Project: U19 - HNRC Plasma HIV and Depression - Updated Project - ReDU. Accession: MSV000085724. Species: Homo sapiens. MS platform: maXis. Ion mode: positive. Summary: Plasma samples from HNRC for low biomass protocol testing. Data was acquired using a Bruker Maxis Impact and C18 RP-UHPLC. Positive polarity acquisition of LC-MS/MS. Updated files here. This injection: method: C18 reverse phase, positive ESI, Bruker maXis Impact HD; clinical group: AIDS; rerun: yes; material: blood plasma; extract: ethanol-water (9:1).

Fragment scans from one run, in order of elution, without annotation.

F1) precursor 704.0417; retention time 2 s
mz_array = { 644.010, 645.012, 602.017 };
intensity_array = { 1000, 199, 103 };

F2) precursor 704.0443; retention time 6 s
mz_array = { 644.012, 602.025, 645.010, 84.960, 622.042, 84.083, 685.983 };
intensity_array = { 1000, 101, 98, 93, 65, 54, 52 };

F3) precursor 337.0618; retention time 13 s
mz_array = { 337.061, 279.056, 204.024, 132.003, 203.076, 146.019, 178.008, 175.045, 233.051, 261.046, 138.052, 221.050, 217.057, 160.034 };
intensity_array = { 1000, 590, 568, 494, 316, 310, 246, 219, 204, 128, 97, 88, 80, 74 };

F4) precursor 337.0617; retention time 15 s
mz_array = { 337.061, 204.024, 279.056, 132.003, 203.076, 146.019, 178.008, 175.046, 233.051, 138.052, 261.046, 182.042, 221.051, 221.086 };
intensity_array = { 1000, 814, 722, 508, 431, 392, 294, 234, 216, 149, 145, 124, 113, 105 };

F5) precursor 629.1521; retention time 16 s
mz_array = { 337.062, 338.065, 315.080 };
intensity_array = { 1000, 140, 105 };

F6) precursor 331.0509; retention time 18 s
mz_array = { 329.095, 169.035, 271.090, 182.042, 196.056, 203.053, 243.006, 261.013, 224.992 };
intensity_array = { 1000, 381, 182, 161, 96, 92, 64, 58, 43 };

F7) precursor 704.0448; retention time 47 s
mz_array = { 644.010, 602.033, 84.081, 645.010, 582.008, 685.982 };
intensity_array = { 1000, 128, 105, 94, 50, 45 };

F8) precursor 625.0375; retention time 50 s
mz_array = { 622.029, 623.032, 540.006, 477.989 };
intensity_array = { 1000, 190, 127, 44 };

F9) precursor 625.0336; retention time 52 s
mz_array = { 622.029, 623.031, 540.006, 477.989 };
intensity_array = { 1000, 186, 118, 45 };

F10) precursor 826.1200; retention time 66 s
mz_array = { 622.028, 188.070, 623.030, 205.097 };
intensity_array = { 1000, 350, 155, 138 };

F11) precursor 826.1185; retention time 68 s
mz_array = { 622.029, 188.070, 623.031, 205.097 };
intensity_array = { 1000, 329, 138, 125 };

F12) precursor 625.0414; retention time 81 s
mz_array = { 622.029, 623.031, 540.007, 477.990 };
intensity_array = { 1000, 193, 129, 46 };

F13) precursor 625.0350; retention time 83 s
mz_array = { 622.029, 623.032, 540.007, 477.990 };
intensity_array = { 1000, 194, 116, 42 };

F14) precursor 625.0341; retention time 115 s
mz_array = { 622.029, 623.032, 540.006, 477.989 };
intensity_array = { 1000, 202, 123, 44 };

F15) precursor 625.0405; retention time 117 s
mz_array = { 622.029, 623.031, 540.006, 477.990, 558.017 };
intensity_array = { 1000, 195, 106, 43, 41 };

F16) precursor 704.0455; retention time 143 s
mz_array = { 644.010, 602.024, 646.014, 645.033, 84.081 };
intensity_array = { 1000, 170, 81, 52, 51 };

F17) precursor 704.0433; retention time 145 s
mz_array = { 644.008, 602.032, 645.012, 84.081, 517.995, 622.026, 646.014 };
intensity_array = { 1000, 116, 112, 78, 46, 44, 41 };

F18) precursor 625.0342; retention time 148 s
mz_array = { 622.028, 623.032, 540.006, 477.990 };
intensity_array = { 1000, 190, 134, 48 };

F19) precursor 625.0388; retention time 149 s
mz_array = { 622.028, 623.032, 540.006, 477.989 };
intensity_array = { 1000, 184, 117, 45 };

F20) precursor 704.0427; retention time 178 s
mz_array = { 644.009, 645.013, 602.013, 646.017 };
intensity_array = { 1000, 114, 80, 49 };

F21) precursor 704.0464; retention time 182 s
mz_array = { 644.012, 645.011, 602.017 };
intensity_array = { 1000, 136, 104 };

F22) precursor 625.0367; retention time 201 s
mz_array = { 622.028, 623.031, 540.006, 477.991 };
intensity_array = { 1000, 196, 121, 47 };

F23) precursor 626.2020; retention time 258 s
mz_array = { 623.032, 624.034, 156.011, 541.010, 622.031, 362.118, 478.989 };
intensity_array = { 1000, 314, 190, 141, 79, 55, 44 };

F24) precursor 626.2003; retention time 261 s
mz_array = { 623.033, 624.035, 541.007, 622.032, 478.992, 559.023 };
intensity_array = { 1000, 279, 119, 66, 51, 43 };

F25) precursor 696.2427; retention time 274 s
mz_array = { 349.211, 331.200, 520.212, 202.160, 156.011, 350.216, 261.159, 172.007, 521.216, 434.173, 276.122, 203.164, 332.204, 366.047 };
intensity_array = { 1000, 450, 448, 384, 263, 230, 220, 197, 179, 158, 149, 120, 113, 108 };

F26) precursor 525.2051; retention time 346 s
mz_array = { 414.182, 156.012, 202.160, 245.163, 241.098, 440.164, 397.154, 286.109, 246.165, 215.114, 415.192, 129.067, 329.145, 414.123 };
intensity_array = { 1000, 559, 250, 242, 131, 121, 115, 114, 113, 105, 89, 75, 73, 71 };

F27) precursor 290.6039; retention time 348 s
mz_array = { 242.248, 88.074, 231.994, 243.249, 118.084, 119.089, 272.263 };
intensity_array = { 1000, 205, 118, 111, 69, 41, 41 };

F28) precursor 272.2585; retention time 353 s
mz_array = { 254.249, 100.076, 272.258, 255.251, 86.059, 106.087, 256.265, 87.063, 121.099 };
intensity_array = { 1000, 246, 228, 184, 108, 56, 54, 50, 45 };

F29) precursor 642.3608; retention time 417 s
mz_array = { 339.290, 188.092, 558.320, 540.307, 340.295, 152.072, 559.317, 220.035, 140.069, 206.103, 122.059, 606.339, 588.331 };
intensity_array = { 1000, 350, 213, 189, 139, 100, 93, 82, 75, 59, 52, 49, 47 };

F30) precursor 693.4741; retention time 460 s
mz_array = { 693.474, 693.378 };
intensity_array = { 1000, 22 };

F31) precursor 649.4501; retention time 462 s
mz_array = { 649.451, 194.118 };
intensity_array = { 1000, 16 };

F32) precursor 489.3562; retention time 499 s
mz_array = { 489.353, 487.356, 487.110, 135.117, 315.163, 151.076, 405.275, 109.102, 153.125, 171.141, 111.116 };
intensity_array = { 1000, 180, 62, 54, 51, 50, 49, 48, 47, 47, 45 };

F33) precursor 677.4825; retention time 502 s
mz_array = { 677.481, 677.394 };
intensity_array = { 1000, 21 };

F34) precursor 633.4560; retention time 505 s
mz_array = { 633.455, 339.254, 353.268, 305.244, 631.411, 80.949 };
intensity_array = { 1000, 22, 21, 21, 19, 13 };

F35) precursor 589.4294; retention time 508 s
mz_array = { 589.430, 555.361, 558.014, 587.431 };
intensity_array = { 1000, 65, 39, 31 };

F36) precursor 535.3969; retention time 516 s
mz_array = { 339.251, 535.395, 340.254, 533.383, 219.137, 341.249, 311.235, 201.165 };
intensity_array = { 1000, 281, 217, 88, 85, 48, 45, 40 };

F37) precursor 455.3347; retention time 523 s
mz_array = { 455.334, 397.233, 325.220, 95.085, 453.311, 172.989, 377.342, 209.080, 109.099, 189.160 };
intensity_array = { 1000, 189, 95, 62, 60, 57, 55, 53, 53, 53 };

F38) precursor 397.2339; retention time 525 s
mz_array = { 325.210, 397.236, 326.216, 147.119 };
intensity_array = { 1000, 549, 221, 57 };

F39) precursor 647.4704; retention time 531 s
mz_array = { 647.468, 297.133, 645.468 };
intensity_array = { 1000, 55, 51 };

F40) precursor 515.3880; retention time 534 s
mz_array = { 515.391, 513.355, 513.290, 495.340, 371.218, 161.133, 149.048, 131.087, 215.176, 80.949, 257.247, 159.115 };
intensity_array = { 1000, 225, 58, 48, 37, 28, 26, 25, 25, 23, 23, 22 };

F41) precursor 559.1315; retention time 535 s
mz_array = { 559.131, 357.067, 557.379, 301.061, 223.064, 287.004, 299.063, 339.249, 285.010, 224.061, 300.062, 225.055, 356.066, 227.043 };
intensity_array = { 1000, 66, 56, 50, 46, 35, 35, 33, 33, 33, 31, 30, 29, 23 };

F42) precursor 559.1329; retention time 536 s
mz_array = { 559.132, 357.068, 355.077, 223.064, 301.060, 287.004, 557.379, 225.054, 281.174, 224.066, 557.438, 286.014, 358.075, 285.010 };
intensity_array = { 1000, 112, 72, 71, 69, 59, 57, 56, 52, 43, 43, 42, 42, 41 };

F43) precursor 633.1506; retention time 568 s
mz_array = { 633.149, 357.067, 355.070, 225.059, 223.064, 287.007, 358.067, 301.060, 224.066, 285.010, 299.065, 361.024, 356.067, 73.046 };
intensity_array = { 1000, 130, 60, 42, 41, 37, 36, 35, 33, 29, 24, 23, 22, 22 };

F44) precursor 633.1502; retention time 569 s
mz_array = { 633.150, 357.067, 223.064, 355.071, 356.070, 301.061, 299.064, 285.010, 287.009, 361.025, 358.068, 224.065, 225.061, 73.047 };
intensity_array = { 1000, 132, 64, 59, 55, 54, 48, 44, 35, 33, 31, 30, 30, 28 };

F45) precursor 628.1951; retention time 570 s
mz_array = { 355.070, 223.064, 299.062, 285.010, 356.071, 357.069, 225.043, 359.028, 281.052, 371.100, 300.063, 266.997, 341.019, 224.066 };
intensity_array = { 1000, 569, 503, 438, 372, 244, 229, 225, 206, 176, 163, 122, 119, 102 };

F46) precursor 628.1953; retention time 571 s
mz_array = { 355.070, 223.064, 299.063, 285.010, 356.073, 359.030, 225.042, 357.070, 267.001, 371.101, 281.054, 429.092, 224.064, 300.061 };
intensity_array = { 1000, 438, 396, 360, 254, 234, 197, 188, 157, 125, 114, 113, 85, 84 };

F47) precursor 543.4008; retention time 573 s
mz_array = { 543.401, 261.144, 262.151, 541.390, 81.070, 139.070 };
intensity_array = { 1000, 76, 49, 30, 28, 26 };

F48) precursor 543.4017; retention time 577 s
mz_array = { 543.401, 541.396, 261.143, 184.890, 181.084, 401.265 };
intensity_array = { 1000, 42, 38, 38, 28, 26 };

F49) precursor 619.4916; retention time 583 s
mz_array = { 540.007, 619.491, 477.991, 617.474, 339.251, 558.016, 455.988, 475.995, 393.972, 413.976, 415.973, 331.955, 337.234, 351.961 };
intensity_array = { 1000, 541, 425, 415, 382, 308, 219, 219, 212, 119, 114, 107, 94, 92 };

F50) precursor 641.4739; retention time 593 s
mz_array = { 361.232, 641.479, 362.236, 639.451, 111.084, 359.217, 184.889, 284.807, 343.231 };
intensity_array = { 1000, 559, 285, 80, 65, 61, 58, 56, 55 };

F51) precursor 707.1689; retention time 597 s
mz_array = { 707.168, 356.071, 357.067, 355.072, 223.064, 373.098, 285.012, 361.022, 360.023, 359.033, 362.028, 281.051, 299.063, 300.054 };
intensity_array = { 1000, 98, 75, 66, 50, 38, 31, 31, 30, 26, 24, 21, 21, 20 };

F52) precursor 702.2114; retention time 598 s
mz_array = { 355.070, 223.064, 299.062, 359.027, 356.070, 371.100, 285.010, 429.089, 225.043, 281.050, 300.061, 357.068, 341.020, 149.045 };
intensity_array = { 1000, 463, 434, 356, 321, 320, 238, 212, 186, 156, 151, 147, 120, 105 };

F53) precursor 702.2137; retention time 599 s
mz_array = { 355.070, 223.063, 299.061, 359.029, 356.071, 285.010, 371.103, 357.069, 429.088, 225.044, 341.018, 300.062, 360.030, 281.051 };
intensity_array = { 1000, 464, 419, 379, 324, 290, 252, 213, 196, 139, 137, 136, 124, 121 };

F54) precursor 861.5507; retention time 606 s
mz_array = { 415.176, 471.237, 527.304, 581.243, 563.226, 528.305, 472.242, 416.179, 264.268, 619.296, 529.302, 520.510, 675.353, 676.364 };
intensity_array = { 1000, 974, 938, 350, 319, 305, 267, 236, 225, 184, 180, 173, 172, 155 };

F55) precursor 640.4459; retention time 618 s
mz_array = { 640.443, 604.440, 603.448, 82.945, 284.810, 324.204, 357.200, 237.089, 175.036, 285.226 };
intensity_array = { 1000, 101, 99, 80, 77, 64, 56, 54, 49, 46 };

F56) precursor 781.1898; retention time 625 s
mz_array = { 781.188, 357.068, 355.069, 356.072, 223.066, 359.030, 299.063, 300.059, 371.102, 361.024, 373.100, 360.029, 372.100, 285.008 };
intensity_array = { 1000, 162, 99, 71, 66, 58, 56, 51, 49, 47, 45, 38, 38, 37 };

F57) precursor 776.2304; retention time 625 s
mz_array = { 355.070, 299.062, 359.028, 371.101, 356.070, 223.063, 429.089, 357.069, 285.009, 281.052, 300.063, 430.088, 341.015, 297.083 };
intensity_array = { 1000, 403, 341, 332, 299, 263, 193, 174, 168, 136, 131, 112, 104, 93 };

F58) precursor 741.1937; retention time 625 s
mz_array = { 299.061, 359.027, 167.055, 239.095, 281.051, 300.062, 149.045, 415.036, 225.042, 355.071, 360.030, 221.085, 147.065, 301.058 };
intensity_array = { 1000, 474, 381, 358, 324, 290, 290, 253, 250, 245, 207, 204, 159, 152 };

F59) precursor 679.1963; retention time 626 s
mz_array = { 142.938, 264.845, 160.948, 123.115, 164.926, 365.159 };
intensity_array = { 1000, 121, 68, 61, 57, 52 };

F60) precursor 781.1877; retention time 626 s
mz_array = { 781.187, 357.067, 355.070, 356.070, 299.062, 223.063, 359.030, 358.071, 361.025, 373.099, 300.064, 301.058, 371.102, 431.087 };
intensity_array = { 1000, 140, 138, 135, 87, 81, 77, 65, 63, 53, 48, 47, 46, 40 };

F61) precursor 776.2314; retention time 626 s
mz_array = { 355.071, 359.029, 299.062, 356.070, 371.102, 223.064, 357.067, 429.087, 285.010, 281.051, 360.030, 300.061, 341.017, 297.081 };
intensity_array = { 1000, 395, 392, 297, 286, 279, 254, 208, 178, 153, 123, 121, 115, 114 };

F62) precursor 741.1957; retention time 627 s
mz_array = { 299.061, 359.029, 149.045, 281.052, 415.037, 167.055, 239.095, 300.062, 355.069, 225.043, 344.977, 360.027, 301.061, 221.083 };
intensity_array = { 1000, 482, 363, 288, 260, 246, 243, 233, 218, 216, 166, 163, 151, 119 };

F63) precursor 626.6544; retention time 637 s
mz_array = { 624.032, 623.030, 625.034, 541.010, 542.011, 456.991, 284.814, 299.064, 355.072, 190.900, 479.000, 559.009, 359.035, 225.043 };
intensity_array = { 1000, 836, 151, 117, 97, 91, 78, 77, 72, 71, 65, 55, 55, 53 };

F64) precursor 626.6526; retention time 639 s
mz_array = { 623.035, 624.032, 542.014, 541.008, 355.070, 625.042, 456.992, 190.901, 299.068, 477.005, 559.031, 124.088, 415.974, 247.933 };
intensity_array = { 1000, 921, 138, 125, 100, 96, 83, 61, 54, 52, 51, 46, 45, 43 };

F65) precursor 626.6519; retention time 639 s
mz_array = { 624.033, 623.032, 625.042, 541.013, 355.067, 542.012, 190.901, 478.986, 223.064, 356.077, 299.057, 331.954, 479.984, 124.086 };
intensity_array = { 1000, 792, 132, 107, 105, 90, 81, 80, 72, 54, 53, 50, 47, 43 };

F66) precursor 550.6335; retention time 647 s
mz_array = { 550.630, 142.938, 279.233, 249.106 };
intensity_array = { 1000, 108, 41, 40 };

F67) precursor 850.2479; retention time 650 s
mz_array = { 355.070, 371.103, 359.031, 299.061, 223.063, 429.086, 356.072, 285.012, 357.069, 445.121, 372.102, 281.048, 360.032, 300.060 };
intensity_array = { 1000, 444, 332, 303, 296, 285, 285, 219, 168, 162, 143, 130, 121, 107 };

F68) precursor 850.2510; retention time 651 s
mz_array = { 355.070, 371.100, 356.071, 299.062, 359.029, 429.088, 357.068, 223.063, 285.011, 372.101, 445.121, 341.018, 281.051, 430.090 };
intensity_array = { 1000, 422, 328, 326, 264, 216, 209, 186, 138, 137, 136, 101, 100, 96 };

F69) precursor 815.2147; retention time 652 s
mz_array = { 355.071, 299.061, 239.095, 356.070, 281.050, 300.063, 285.011, 149.044, 167.055, 415.038, 357.066, 225.044, 359.026, 221.084 };
intensity_array = { 1000, 563, 352, 276, 250, 223, 211, 183, 164, 158, 155, 150, 146, 130 };

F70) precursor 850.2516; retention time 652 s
mz_array = { 355.070, 371.101, 299.062, 356.070, 359.029, 429.089, 357.068, 223.063, 285.009, 445.120, 372.102, 341.019, 360.028, 281.051 };
intensity_array = { 1000, 344, 333, 326, 297, 217, 201, 198, 188, 117, 115, 111, 107, 107 };

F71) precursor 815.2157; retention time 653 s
mz_array = { 355.070, 299.061, 239.094, 356.069, 281.053, 285.011, 149.043, 359.028, 225.044, 167.055, 357.063, 344.976, 300.063, 415.040 };
intensity_array = { 1000, 514, 488, 366, 263, 253, 245, 194, 184, 157, 150, 147, 139, 127 };

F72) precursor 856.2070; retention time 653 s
mz_array = { 856.205, 357.070, 356.070, 355.070, 358.071, 299.061, 361.027, 223.062, 359.027, 301.060, 431.088, 300.064, 373.093, 360.030 };
intensity_array = { 1000, 679, 521, 394, 321, 267, 229, 229, 216, 200, 188, 176, 161, 159 };

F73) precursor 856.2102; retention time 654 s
mz_array = { 856.206, 357.070, 356.072, 355.069, 223.065, 358.069, 299.063, 301.059, 361.025, 359.029, 360.028, 359.065, 371.101, 300.063 };
intensity_array = { 1000, 776, 628, 498, 436, 372, 297, 258, 241, 224, 219, 214, 201, 196 };

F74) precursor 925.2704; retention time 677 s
mz_array = { 355.070, 371.101, 299.062, 356.070, 359.028, 429.088, 357.067, 223.063, 445.118, 341.019, 285.010, 372.101, 360.031, 430.089 };
intensity_array = { 1000, 458, 357, 352, 342, 327, 212, 210, 187, 185, 171, 164, 157, 118 };

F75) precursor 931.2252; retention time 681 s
mz_array = { 931.223, 929.231, 355.070, 374.101, 357.067, 358.071, 356.071, 372.098, 361.029, 360.031, 359.028, 431.085, 373.102, 299.068 };
intensity_array = { 1000, 866, 361, 302, 297, 262, 240, 183, 171, 165, 152, 148, 140, 132 };

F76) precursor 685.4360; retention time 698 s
mz_array = { 685.436 };
intensity_array = { 1000 };

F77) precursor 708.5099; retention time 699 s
mz_array = { 551.328, 607.391, 663.454, 495.267, 608.396, 552.335, 664.458, 496.268, 439.205, 665.455, 609.398, 553.335, 708.511, 497.275 };
intensity_array = { 1000, 852, 774, 729, 340, 336, 320, 205, 187, 101, 97, 64, 55, 45 };

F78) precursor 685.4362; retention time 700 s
mz_array = { 685.436 };
intensity_array = { 1000 };

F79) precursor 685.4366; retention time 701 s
mz_array = { 685.436 };
intensity_array = { 1000 };

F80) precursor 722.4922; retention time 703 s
mz_array = { 685.436, 686.440, 551.327, 495.268, 607.390, 663.453 };
intensity_array = { 1000, 244, 101, 93, 86, 42 };

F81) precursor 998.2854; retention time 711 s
mz_array = { 355.070, 371.102, 429.087, 359.028, 299.062, 356.071, 357.069, 223.063, 503.109, 285.012, 373.093, 430.090, 281.051, 445.125 };
intensity_array = { 1000, 544, 341, 340, 319, 259, 257, 131, 123, 121, 112, 112, 108, 107 };

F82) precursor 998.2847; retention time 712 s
mz_array = { 355.070, 371.101, 356.070, 299.063, 429.088, 359.027, 445.121, 372.100, 357.068, 285.011, 503.113, 431.081, 223.062, 341.016 };
intensity_array = { 1000, 553, 476, 286, 277, 255, 233, 190, 182, 154, 147, 139, 129, 128 };

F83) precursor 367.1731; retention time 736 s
mz_array = { 132.988, 162.995, 121.061, 223.093, 175.034, 181.087, 135.002, 179.068, 123.040, 90.976, 139.034, 176.064, 307.178, 183.062 };
intensity_array = { 1000, 810, 670, 545, 520, 510, 485, 480, 470, 440, 415, 395, 390, 380 };

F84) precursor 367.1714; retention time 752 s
mz_array = { 162.997, 184.891, 237.109, 365.195, 223.092, 80.949, 135.004, 162.017, 132.986 };
intensity_array = { 1000, 369, 342, 342, 329, 283, 246, 246, 237 };

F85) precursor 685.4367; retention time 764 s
mz_array = { 685.436, 226.950, 158.963, 216.923, 123.041, 683.616, 175.031, 184.889, 156.988, 195.091, 376.312, 147.001, 132.985, 275.087 };
intensity_array = { 1000, 233, 122, 115, 87, 84, 81, 81, 74, 69, 63, 62, 57, 55 };

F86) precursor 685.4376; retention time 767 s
mz_array = { 685.436, 226.950, 132.988, 156.987, 683.628, 279.120, 683.509, 323.139 };
intensity_array = { 1000, 247, 71, 64, 60, 55, 53, 52 };

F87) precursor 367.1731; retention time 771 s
mz_array = { 162.997, 161.018, 365.195, 237.110, 181.085, 162.051, 179.067, 223.094, 163.039 };
intensity_array = { 1000, 403, 375, 353, 325, 300, 278, 262, 253 };

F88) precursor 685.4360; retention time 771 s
mz_array = { 685.435, 158.963, 226.953, 216.922, 175.033, 191.023, 133.979, 267.122, 162.998, 683.343, 683.435, 132.990 };
intensity_array = { 1000, 227, 212, 109, 72, 55, 53, 52, 50, 48, 47, 46 };

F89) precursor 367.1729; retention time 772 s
mz_array = { 162.998, 173.017, 162.013, 237.112, 175.036, 233.115, 161.023 };
intensity_array = { 1000, 481, 375, 358, 348, 297, 287 };

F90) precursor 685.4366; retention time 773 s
mz_array = { 685.432, 226.952, 191.030, 176.066, 343.224, 195.097, 683.618, 148.982, 216.917, 618.979, 90.975, 158.962, 123.042, 218.920 };
intensity_array = { 1000, 159, 101, 73, 72, 65, 58, 56, 55, 55, 53, 53, 51, 50 };

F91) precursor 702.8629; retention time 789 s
mz_array = { 226.951, 158.964, 362.922, 90.977, 227.959, 294.936, 280.898 };
intensity_array = { 1000, 271, 141, 60, 50, 46, 41 };
